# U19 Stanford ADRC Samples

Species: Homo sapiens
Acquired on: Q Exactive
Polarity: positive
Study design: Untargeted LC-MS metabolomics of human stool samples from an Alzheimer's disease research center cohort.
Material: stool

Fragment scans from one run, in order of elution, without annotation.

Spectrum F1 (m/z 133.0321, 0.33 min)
<mz>69.0702 86.0965 87.0998</mz>
<abundance>11 100 10</abundance>

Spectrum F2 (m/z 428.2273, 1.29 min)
<mz>70.0655 78.0822 84.0810 91.8906 94.0553 122.0716 126.9125 129.1026 129.9700 169.8898 219.2700 269.9290 325.0065 331.1555 413.6604 428.2268</mz>
<abundance>10 7 10 7 7 7 7 11 7 7 7 7 8 8 8 100</abundance>

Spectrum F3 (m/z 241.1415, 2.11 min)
<mz>70.0655 85.0649 86.0966 95.0494 99.0442 105.0700 107.0857 109.0649 125.0963 143.1070 163.0754 177.0911 195.1021 196.1700 197.1291 215.0817 223.0968 241.1414</mz>
<abundance>14 13 28 17 23 12 19 20 13 14 14 13 27 13 16 18 26 100</abundance>

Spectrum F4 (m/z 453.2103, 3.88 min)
<mz>67.0547 81.0701 91.8902 91.8929 95.0857 99.0442 99.0805 105.0703 107.0858 109.1015 119.0857 133.1015 161.0963 161.1323 189.0910 209.0789 289.1556 453.2098</mz>
<abundance>8 12 10 8 7 9 11 7 9 11 7 10 15 10 11 9 8 100</abundance>

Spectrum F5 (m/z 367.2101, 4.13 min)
<mz>71.0494 80.8876 81.0337 84.9518 90.9767 95.0856 99.0441 107.0857 109.1013 147.0447 163.0749 174.1372 205.1226 267.0399 287.1656 295.3156 309.2924 367.2100</mz>
<abundance>6 5 11 6 11 10 6 6 7 7 7 6 7 6 6 5 6 100</abundance>

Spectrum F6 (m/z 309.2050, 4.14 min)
<mz>91.8920 93.0701 95.0857 99.0443 105.0700 107.0857 119.0858 123.0808 133.1019 147.1172 151.1121 161.0961 163.1119 235.1802 273.1852 275.2014 291.1956 309.2040</mz>
<abundance>12 12 8 7 6 10 6 11 7 7 7 7 8 6 7 7 9 100</abundance>

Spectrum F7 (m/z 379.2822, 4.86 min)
<mz>69.0703 78.8697 81.0702 95.0858 99.0807 107.9671 113.1249 120.0313 132.9096 149.0600 151.0967 192.0385 263.9519 264.3113 296.7544 379.2821</mz>
<abundance>1 1 1 1 1 1 1 1 1 2 2 1 1 1 1 100</abundance>

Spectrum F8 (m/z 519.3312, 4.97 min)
<mz>79.0544 97.0652 104.1072 125.0961 143.0711 147.1172 173.9703 184.8131 253.1420 263.1622 297.1679 397.9859 411.2072 431.2482 449.2581 450.2609 461.4090 519.3309</mz>
<abundance>5 5 8 8 5 8 5 6 9 10 8 5 7 10 11 7 7 100</abundance>

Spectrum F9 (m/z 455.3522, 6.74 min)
<mz>70.0654 81.0704 83.0856 85.0286 89.0600 90.1268 91.8924 95.0855 104.8991 123.0806 135.1168 178.0417 437.3427 442.2898 455.3526</mz>
<abundance>6 6 6 11 6 5 13 5 6 9 7 5 11 6 100</abundance>
